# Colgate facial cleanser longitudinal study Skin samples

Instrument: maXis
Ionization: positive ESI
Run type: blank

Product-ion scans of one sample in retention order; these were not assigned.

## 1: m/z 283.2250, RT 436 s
93.0661/17%, 97.0994/18%, 109.1032/17%, 149.0158/17%, 149.1275/14%
159.1117/17%, 177.1607/19%, 203.1528/18%, 230.0274/14%, 237.2246/21%
240.1950/18%, 241.1413/5%, 243.2311/18%, 265.2570/31%, 267.1960/13%
283.2240/100%

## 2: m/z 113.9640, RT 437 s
113.0330/18%, 113.9654/100%

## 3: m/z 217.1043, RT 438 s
98.0604/13%, 175.9798/7%, 186.9849/7%, 211.2047/11%, 217.1078/100%

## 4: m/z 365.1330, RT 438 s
151.0959/30%, 163.0705/24%, 183.0653/35%, 267.9779/22%, 279.0993/15%
299.1932/57%, 320.1619/26%, 363.2338/19%, 365.1336/100%

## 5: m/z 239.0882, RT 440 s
84.0851/64%, 131.0257/53%, 149.1307/91%, 185.9291/97%, 217.0261/47%
221.1936/73%, 223.1074/82%, 239.0849/100%

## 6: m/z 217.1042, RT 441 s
127.0427/14%, 149.1276/7%, 171.9794/17%, 217.1052/100%

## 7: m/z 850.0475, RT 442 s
186.0643/13%, 248.9215/13%, 257.9515/11%, 265.9443/13%, 270.9470/9%
297.9353/9%, 340.9135/11%, 359.9605/8%, 447.1620/10%, 461.0051/15%
504.2526/9%, 523.9496/8%, 562.9636/10%, 675.9841/10%, 808.0047/100%
809.0254/18%, 809.9917/8%, 850.0550/19%

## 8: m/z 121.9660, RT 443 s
103.9523/10%, 121.9670/100%

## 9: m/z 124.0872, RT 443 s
105.9538/10%, 115.9650/14%, 124.0852/100%

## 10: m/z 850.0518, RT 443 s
236.9540/10%, 252.9680/8%, 262.9645/10%, 298.9101/9%, 318.9259/9%
321.9727/8%, 397.3062/8%, 518.4147/8%, 523.9427/9%, 524.9627/9%
543.9541/8%, 563.9463/13%, 616.9194/8%, 676.0073/9%, 807.9980/100%
809.0042/23%, 821.9731/8%, 846.6293/13%

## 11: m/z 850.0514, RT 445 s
183.9510/14%, 198.0735/13%, 248.9327/13%, 256.9789/15%, 299.9284/22%
395.9948/12%, 403.9667/10%, 411.9338/9%, 431.9743/15%, 432.9273/10%
563.9791/10%, 621.2318/9%, 675.9760/42%, 765.9151/10%, 808.0027/100%
808.9794/10%, 810.0121/8%, 850.0493/53%

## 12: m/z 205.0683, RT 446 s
99.0056/100%, 111.1190/10%, 147.9430/11%, 163.0110/8%, 165.1180/15%
169.0853/11%, 175.0182/9%, 185.1017/12%, 205.0665/51%

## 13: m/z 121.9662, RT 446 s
121.9670/100%, 122.0497/11%

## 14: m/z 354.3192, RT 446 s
117.0728/12%, 131.0869/25%, 153.0946/11%, 187.0571/11%, 190.0868/12%
204.0634/11%, 216.1885/12%, 222.0497/14%, 242.2865/12%, 251.1228/10%
313.2856/17%, 314.9778/12%, 315.2856/11%, 331.3016/100%, 332.3046/62%
333.3025/13%, 349.3122/13%, 354.3216/70%

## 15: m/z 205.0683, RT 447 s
99.0029/100%, 117.0124/9%, 130.9834/12%, 157.0457/9%, 163.1056/16%
165.1129/11%, 175.0225/28%, 205.0681/65%

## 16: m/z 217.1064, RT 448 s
174.9735/17%, 188.0010/16%, 211.9955/16%, 214.0251/4%, 217.1073/100%

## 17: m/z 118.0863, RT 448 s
118.0879/100%, 118.1175/15%

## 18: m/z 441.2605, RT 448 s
137.0985/12%, 164.9803/7%, 197.1565/12%, 265.0167/10%, 312.9874/8%
316.1584/8%, 326.8927/4%, 329.1978/6%, 340.9343/8%, 348.2365/6%
395.1372/7%, 411.1970/11%, 425.0365/6%, 439.2263/9%, 441.2653/100%

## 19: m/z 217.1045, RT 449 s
126.9639/27%, 174.9570/32%, 194.0218/21%, 217.1021/100%

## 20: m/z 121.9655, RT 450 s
100.9449/8%, 121.9660/100%

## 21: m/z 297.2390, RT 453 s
83.0819/19%, 176.1230/17%, 179.0733/26%, 189.0148/15%, 191.1023/16%
221.1558/23%, 255.0303/20%, 257.2420/18%, 261.1825/11%, 275.2371/19%
279.2285/15%, 297.2362/100%

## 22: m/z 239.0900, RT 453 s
149.0985/61%, 192.0048/100%, 221.1807/74%

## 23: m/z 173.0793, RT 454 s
150.0112/14%, 156.1024/13%, 173.0770/100%

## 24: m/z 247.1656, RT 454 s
124.0859/94%, 186.9465/14%, 189.1229/20%, 203.1319/29%, 205.0685/8%
205.1321/18%, 221.1532/4%, 247.1635/100%

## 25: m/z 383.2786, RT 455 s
107.0843/28%, 179.0774/17%, 255.1215/32%, 258.2361/29%, 309.1657/22%
311.1933/29%, 314.2187/20%, 319.1666/21%, 327.1647/29%, 359.3402/34%
365.2115/21%, 365.2524/39%, 383.2769/100%

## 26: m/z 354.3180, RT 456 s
100.1105/6%, 113.1286/5%, 118.0732/6%, 131.0876/11%, 132.0931/7%
144.0868/5%, 222.0514/6%, 272.9816/5%, 281.0973/5%, 295.2868/9%
310.3161/6%, 313.2916/23%, 321.1698/6%, 326.3206/7%, 331.3030/100%
332.3048/32%, 349.3097/18%, 354.3154/54%

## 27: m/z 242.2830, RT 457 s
98.0710/100%, 122.1028/54%, 149.1374/96%, 153.0561/66%, 161.9684/90%
175.0212/19%, 175.0399/57%, 207.1365/54%

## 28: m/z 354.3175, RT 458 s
111.1167/6%, 117.0742/15%, 127.1499/6%, 147.0840/6%, 163.1093/7%
167.1765/6%, 208.0438/6%, 247.0823/6%, 263.2436/5%, 311.8567/5%
313.2922/21%, 331.2166/6%, 331.3024/70%, 332.3049/24%, 333.3061/7%
349.3146/14%, 350.3136/5%, 354.3173/100%

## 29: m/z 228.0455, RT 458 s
127.1102/65%, 135.9262/18%, 169.1237/61%, 173.1386/83%, 175.1491/100%
181.9722/68%, 185.1145/74%, 209.0777/47%

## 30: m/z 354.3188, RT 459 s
81.0677/8%, 99.0607/14%, 101.0421/12%, 114.0782/9%, 131.0942/8%
147.0862/10%, 164.1117/11%, 173.0467/10%, 222.0473/18%, 291.0715/9%
297.2492/9%, 313.2886/19%, 315.3012/8%, 331.3024/100%, 332.3004/23%
333.3058/13%, 349.3129/9%, 354.3163/72%

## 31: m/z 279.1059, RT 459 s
99.0055/20%, 115.0772/19%, 133.0985/12%, 137.0914/13%, 149.0266/31%
163.1919/5%, 173.0424/100%, 205.0769/8%, 246.1322/8%, 251.0852/6%

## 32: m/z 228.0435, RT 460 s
109.0600/12%, 187.9285/16%, 205.0117/16%, 209.0404/3%, 209.1571/11%
228.0432/100%

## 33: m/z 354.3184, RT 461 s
77.0071/6%, 113.0278/9%, 129.0662/5%, 143.0872/8%, 147.0860/6%
254.1487/5%, 303.1862/6%, 310.1633/12%, 312.1847/5%, 313.2106/6%
313.2965/9%, 331.2172/11%, 331.3029/62%, 332.3159/17%, 333.2990/5%
347.2095/5%, 352.1808/6%, 354.3155/100%

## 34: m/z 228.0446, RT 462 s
96.0852/11%, 114.9477/9%, 167.1452/11%, 175.9871/10%, 191.1763/6%
192.1805/11%, 228.0457/100%

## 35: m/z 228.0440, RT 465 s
77.9676/13%, 173.1327/21%, 174.0576/14%, 191.1835/25%, 192.1798/21%
209.0972/17%, 211.9824/15%, 228.0436/100%

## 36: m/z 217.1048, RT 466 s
193.9705/15%, 217.1012/100%

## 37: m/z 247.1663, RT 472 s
95.0849/15%, 124.0879/72%, 125.0931/8%, 188.0019/13%, 207.1017/11%
211.1291/10%, 212.1504/10%, 231.0858/8%, 247.1694/100%

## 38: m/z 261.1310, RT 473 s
140.1075/15%, 167.1039/22%, 201.0816/13%, 203.0697/8%, 261.1310/100%

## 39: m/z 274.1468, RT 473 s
192.0653/87%, 207.0109/82%, 239.1282/77%, 246.1487/77%, 263.9130/19%
271.1107/34%, 272.2634/79%, 272.3085/100%

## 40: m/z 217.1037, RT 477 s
91.0515/11%, 134.9630/11%, 215.0733/9%, 217.0998/100%

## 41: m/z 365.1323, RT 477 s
112.0256/22%, 149.0148/21%, 149.0490/4%, 149.1441/7%, 149.1885/7%
189.1045/22%, 207.1932/23%, 210.1081/5%, 215.1280/20%, 225.8896/18%
247.0693/14%, 305.2484/19%, 309.0523/23%, 345.9684/16%, 363.1961/22%
363.2981/17%, 365.1309/100%

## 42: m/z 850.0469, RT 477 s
231.0556/12%, 258.9698/13%, 273.1432/11%, 299.9255/12%, 431.9525/14%
488.0610/11%, 498.1993/12%, 519.3885/13%, 523.9652/14%, 524.9655/12%
541.9239/12%, 575.5100/12%, 657.9767/12%, 675.9857/13%, 676.9791/13%
807.9974/100%, 809.0090/22%, 850.0551/61%

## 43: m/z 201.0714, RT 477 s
91.0382/100%, 101.9495/83%, 113.0586/99%, 130.0040/86%, 177.0216/76%

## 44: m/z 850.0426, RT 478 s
216.9643/14%, 273.9913/10%, 275.0929/13%, 348.9672/15%, 380.9327/10%
411.9513/17%, 445.1374/11%, 501.0052/11%, 544.9490/22%, 545.9515/11%
589.3892/12%, 656.9772/17%, 675.9803/22%, 760.3268/10%, 765.9481/15%
807.9995/100%, 808.9982/28%, 850.0397/50%

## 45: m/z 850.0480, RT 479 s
228.9048/14%, 347.1824/19%, 365.9427/15%, 367.1897/19%, 380.2122/16%
431.9270/13%, 451.9680/23%, 502.2786/17%, 551.2988/16%, 564.9368/13%
675.9992/16%, 752.6852/18%, 753.4813/13%, 765.9428/17%, 808.0001/33%
809.0012/25%, 846.5735/14%, 850.0411/100%

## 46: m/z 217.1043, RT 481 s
97.0628/10%, 217.1052/100%

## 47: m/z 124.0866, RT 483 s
83.0590/3%, 124.0872/100%

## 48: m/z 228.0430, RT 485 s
95.0458/12%, 113.0266/15%, 171.1346/10%, 193.0745/12%, 209.1836/5%
213.1035/7%, 228.0456/100%

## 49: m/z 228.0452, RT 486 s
167.1467/13%, 209.1441/10%, 228.0463/100%

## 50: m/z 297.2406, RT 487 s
100.0374/18%, 183.1344/16%, 226.8958/16%, 238.1006/24%, 239.0175/16%
240.2345/17%, 255.0644/19%, 255.0903/20%, 255.1338/6%, 256.2426/25%
257.2505/15%, 281.2611/23%, 295.1587/15%, 297.2418/100%

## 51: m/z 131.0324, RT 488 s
97.0080/12%, 121.9658/100%

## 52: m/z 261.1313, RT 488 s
163.0032/12%, 168.1066/10%, 203.1703/17%, 225.1581/19%, 242.1312/7%
243.1562/16%, 244.1497/8%, 245.1357/13%, 261.1304/100%

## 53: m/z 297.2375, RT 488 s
121.1006/74%, 151.0316/86%, 191.0201/75%, 233.9802/44%, 257.2473/100%
262.1176/66%, 280.2280/82%, 281.0434/77%, 295.1203/44%, 295.1537/94%

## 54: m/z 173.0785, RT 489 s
120.0237/11%, 131.9300/12%, 167.9456/11%, 173.0778/100%

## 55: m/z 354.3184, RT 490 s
93.0388/4%, 127.1496/4%, 131.0902/4%, 179.1059/4%, 261.2158/3%
266.1097/3%, 270.0547/3%, 295.2757/7%, 313.2905/7%, 317.1476/5%
318.1784/3%, 328.0152/4%, 329.1939/3%, 331.3032/87%, 332.3051/28%
333.3008/6%, 351.3052/3%, 354.3191/100%

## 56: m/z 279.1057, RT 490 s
85.0992/12%, 125.1005/9%, 130.0231/10%, 157.0420/12%, 164.9886/7%
165.1338/8%, 173.0399/100%, 173.1331/4%, 174.0452/11%, 180.1375/8%
261.2367/6%, 276.1560/13%, 277.1006/11%

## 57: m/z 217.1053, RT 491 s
176.9643/24%, 183.1073/16%, 217.1049/100%

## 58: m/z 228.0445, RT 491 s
91.0013/3%, 126.0392/12%, 209.1840/4%, 222.0286/11%, 228.0416/100%

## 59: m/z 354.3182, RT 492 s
97.0661/7%, 97.0989/6%, 98.9224/6%, 100.1151/5%, 113.0776/6%
144.1048/6%, 145.1060/7%, 173.0412/8%, 285.2537/6%, 313.2930/19%
314.3030/6%, 319.2201/7%, 331.3017/98%, 332.3055/26%, 333.3066/11%
349.3156/6%, 350.3106/9%, 354.3216/100%

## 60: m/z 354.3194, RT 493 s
95.0137/5%, 96.9247/6%, 113.0813/7%, 126.1383/5%, 127.0975/4%
182.1458/6%, 191.0683/5%, 211.0896/7%, 221.0302/4%, 229.1064/4%
243.2133/4%, 251.2709/5%, 293.1343/4%, 313.2953/19%, 329.3262/4%
331.2998/91%, 332.3104/20%, 354.3190/100%

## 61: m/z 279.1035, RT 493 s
99.0045/27%, 110.0254/11%, 162.9916/12%, 173.0404/100%, 233.1275/4%
243.1245/12%, 260.1781/6%, 261.2433/22%

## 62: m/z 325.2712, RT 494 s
152.1088/22%, 164.0839/19%, 204.0436/33%, 213.9905/5%, 223.0571/17%
241.2128/37%, 265.9016/36%, 267.2649/44%, 268.2749/45%, 268.8398/20%
284.2925/9%, 285.2798/100%, 291.1541/19%, 303.2857/11%, 309.1675/19%
323.1459/39%, 323.2536/6%, 325.2668/96%

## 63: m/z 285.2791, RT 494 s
89.0538/11%, 97.0640/12%, 97.1026/12%, 103.0772/12%, 160.1430/10%
170.1278/9%, 221.1343/12%, 240.2414/10%, 244.7808/7%, 245.0714/7%
251.2004/7%, 269.1351/8%, 283.2308/6%, 285.2819/100%

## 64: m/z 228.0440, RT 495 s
118.0905/11%, 165.1609/9%, 175.9608/10%, 206.0043/6%, 209.1289/11%
212.1412/11%, 213.1116/10%, 228.0433/100%

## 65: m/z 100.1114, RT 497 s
98.9478/9%, 99.0866/12%, 100.0751/62%, 100.1130/100%

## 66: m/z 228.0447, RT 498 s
132.9897/20%, 172.9896/16%, 176.1189/17%, 185.0515/23%, 204.8935/24%
213.9308/5%, 222.9573/11%, 228.0433/100%

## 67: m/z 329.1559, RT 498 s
100.1069/50%, 165.1097/70%, 197.0541/49%, 198.0829/46%, 207.1194/40%
216.8559/40%, 221.1173/67%, 249.1541/34%, 252.9888/32%, 255.1758/62%
259.0797/47%, 267.1602/35%, 267.1930/54%, 295.2300/50%, 303.0895/45%
311.1633/51%, 327.1506/55%, 327.2581/100%

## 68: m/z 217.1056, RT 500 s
137.1013/15%, 168.1329/12%, 183.1075/9%, 201.1185/13%, 217.1054/100%

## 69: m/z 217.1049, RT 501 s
153.9657/28%, 154.0038/27%, 173.0811/21%, 176.0920/5%, 203.0652/23%
217.1037/100%

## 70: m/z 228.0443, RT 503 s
90.9790/4%, 127.1134/15%, 210.1515/10%, 211.1827/13%, 228.0464/100%

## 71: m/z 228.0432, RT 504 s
199.1395/10%, 228.0438/100%

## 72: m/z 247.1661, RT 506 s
107.0604/5%, 124.0881/100%, 143.0377/14%, 171.9833/11%, 190.1143/3%
206.1334/13%, 211.1293/11%, 221.0310/12%, 231.1269/18%, 247.1687/72%

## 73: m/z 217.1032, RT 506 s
160.0971/9%, 200.0889/13%, 217.1052/100%

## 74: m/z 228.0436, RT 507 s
97.1031/21%, 185.1087/18%, 193.1214/20%, 201.0375/15%, 204.9690/25%
205.0042/19%, 228.0457/100%
